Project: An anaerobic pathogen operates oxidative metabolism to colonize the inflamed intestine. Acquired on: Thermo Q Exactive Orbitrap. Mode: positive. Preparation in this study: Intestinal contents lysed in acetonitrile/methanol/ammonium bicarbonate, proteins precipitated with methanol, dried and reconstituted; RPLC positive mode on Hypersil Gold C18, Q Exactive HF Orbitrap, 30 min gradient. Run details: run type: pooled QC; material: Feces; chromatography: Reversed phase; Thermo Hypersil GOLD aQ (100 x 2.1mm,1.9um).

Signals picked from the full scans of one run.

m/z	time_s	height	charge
219.1110	113	4.6e5	-
281.1608	113	4.3e5	-
359.1443	113	3.6e5	-
636.1989	113	3.4e5	-
410.1671	115	2.5e6	-
221.0956	115	1.3e6	-
273.1445	115	1.3e6	-
159.1493	115	1.1e6	-
259.0926	115	8.3e5	-
333.1767	115	7.1e5	-
154.0500	116	9.3e5	-
186.0762	116	8.9e5	-
183.1130	116	5.9e5	-
398.1556	116	4.4e5	-
288.2030	118	9.4e5	-
374.1976	118	8.8e5	-
285.1558	118	8.6e5	-
228.1709	118	8.0e5	-
108.5448	118	7.5e5	-
347.1925	118	7.3e5	-
456.1710	118	3.9e5	-
176.1052	118	3.6e5	-
246.0601	118	3.4e5	-
168.1232	119	2.5e6	-
269.1132	119	1.8e6	1
150.0551	119	1.3e6	-
182.0814	119	1.3e6	-
83.0609	119	6.9e5	-
325.6716	119	5.1e5	2
230.6418	119	3.7e5	-
274.1762	119	3.4e5	-
221.0922	120	1.6e6	-
126.0220	120	1.1e6	-
218.1389	120	1.1e6	-
334.1609	120	5.6e5	1
203.0817	120	4.3e5	-
379.1282	120	3.6e5	-
226.1188	122	1.8e6	2
320.1453	122	1.4e6	-
160.0758	122	1.1e6	-
737.3201	122	7.6e5	1
451.2302	122	7.1e5	-
279.1011	122	6.0e5	-
389.2144	122	5.6e5	-
177.1024	122	5.5e5	-
369.1639	122	5.1e5	-
425.2031	122	4.5e5	-
323.6798	122	4.3e5	-
377.1918	122	3.7e5	-
116.0526	122	3.5e5	-
213.0870	123	1.5e6	-
206.1024	123	1.3e6	-
299.1351	123	1.1e6	-
301.1506	123	9.3e5	-
214.1187	123	9.3e5	-
276.1555	123	9.1e5	1
296.1242	123	8.9e5	-
280.1293	123	7.4e5	-
333.1920	123	7.2e5	-
391.1824	123	6.3e5	1
442.1935	123	5.6e5	-
418.1815	123	4.9e5	1
304.1504	123	4.8e5	-
262.1399	123	4.5e5	-
361.2081	123	3.8e5	-
325.6846	125	1.7e6	2
160.1333	125	8.6e5	-
303.1664	125	8.0e5	-
144.0657	125	7.6e5	-
212.1339	125	6.1e5	-
210.1126	125	4.6e5	-
206.0928	125	4.3e5	-
202.1075	125	4.2e5	-
423.2602	125	3.7e5	-
190.1075	126	2.5e6	-
239.1027	126	2.1e6	-
217.4591	126	1.3e6	3
284.1606	126	1.3e6	-
361.1717	126	6.8e5	-
240.1707	126	3.9e5	-
352.1171	126	3.8e5	-
386.6589	126	3.7e5	-
399.1876	126	3.5e5	-
118.0862	128	2.1e6	-
204.0869	128	1.3e6	1
253.1184	128	1.2e6	-
318.1661	128	1.0e6	-
294.1814	128	7.5e5	-
310.1398	128	7.3e5	-
150.0915	128	4.9e5	-
159.0766	128	4.4e5	-
188.1283	128	4.3e5	-
310.1762	128	3.8e5	1
180.1021	129	2.0e6	-
337.0795	129	1.8e6	-
306.1659	129	8.3e5	-
376.1715	129	4.4e5	-
412.1350	129	4.1e5	-
270.1085	129	3.8e5	-
151.0616	130	1.1e6	-
317.1820	130	7.5e5	-
283.1401	130	6.4e5	-
283.1038	132	1.4e6	-
306.1483	132	9.7e5	-
405.1618	132	4.3e5	-
270.1813	132	3.4e5	-
356.1201	134	1.5e6	-
259.1291	134	8.0e5	-
179.1287	134	7.9e5	2
283.1291	134	7.6e5	1
174.1491	134	7.4e5	-
281.1496	134	5.8e5	-
106.0863	134	5.3e5	-
286.1398	134	5.3e5	-
218.0927	134	5.2e5	-
300.1191	134	4.8e5	-
282.1198	134	4.3e5	-
304.1502	134	3.9e5	-
217.1185	134	3.8e5	-
233.1135	135	1.1e6	1
332.1785	135	6.0e5	-
388.1537	135	5.4e5	-
204.1233	135	5.1e5	-
354.1296	135	5.0e5	-
226.1188	135	4.8e5	-
343.1612	135	4.4e5	-
410.2141	135	3.9e5	-
254.1388	135	3.7e5	-
394.1280	135	3.5e5	-
189.1236	136	2.2e6	-
303.1455	136	1.0e6	-
245.1610	136	9.5e5	-
417.2346	136	7.8e5	-
322.1067	136	7.8e5	-
347.1562	136	7.7e5	-
413.1240	136	5.4e5	-
348.1767	136	5.2e5	-
224.1032	136	4.6e5	-
88.0761	136	3.5e5	-
253.1184	138	1.6e6	-
190.1076	138	1.5e6	-
182.0927	138	1.2e6	-
247.1113	138	9.9e5	1
263.1031	138	9.1e5	-
331.1976	138	3.4e5	-
187.1443	140	2.0e6	-
379.1283	140	1.4e6	-
265.0854	140	1.2e6	-
380.1123	140	1.2e6	-
314.1445	140	8.4e5	-
318.1663	140	7.8e5	1
205.1080	140	6.1e5	-
276.1558	140	5.8e5	-
303.1666	140	4.9e5	-
342.1661	141	2.7e6	1
311.1239	141	1.1e6	1
317.1820	141	6.0e5	-
194.0675	143	2.0e6	-
256.1769	143	1.2e6	-
196.1226	143	1.1e6	-
188.1283	143	8.6e5	-
334.1609	143	7.0e5	1
391.2373	143	6.5e5	-
459.1974	143	4.7e5	-
212.1339	143	3.6e5	-
361.1718	144	2.8e6	1
255.1453	144	1.7e6	-
306.1450	144	1.3e6	1
294.1450	144	1.0e6	-
361.1981	144	7.6e5	-
263.0962	146	9.0e5	1
214.1188	146	5.0e5	-
323.6798	146	4.8e5	-
304.1504	147	1.0e6	1
283.1401	147	4.7e5	-
246.0375	149	1.9e6	-
206.0450	149	1.1e6	-
250.1287	149	6.7e5	-
199.1079	149	5.0e5	-
494.1983	149	4.9e5	-
380.1123	149	4.6e5	-
246.1451	149	4.1e5	-
118.0863	150	2.2e6	-
243.0977	150	2.0e6	-
265.0796	150	1.0e6	-
294.1815	150	9.8e5	1
215.1393	150	9.2e5	1
332.6849	150	8.0e5	2
117.0546	150	5.0e5	-
331.1975	150	4.2e5	-
188.0919	150	4.0e5	-
204.1233	150	3.8e5	-
99.0443	150	3.8e5	-
81.0341	150	3.7e5	-
267.1340	152	2.3e6	1
410.1382	152	1.3e6	1
90.5262	152	5.4e5	-
347.1561	152	5.1e5	-
674.2630	152	4.7e5	1
158.9615	152	4.7e5	-
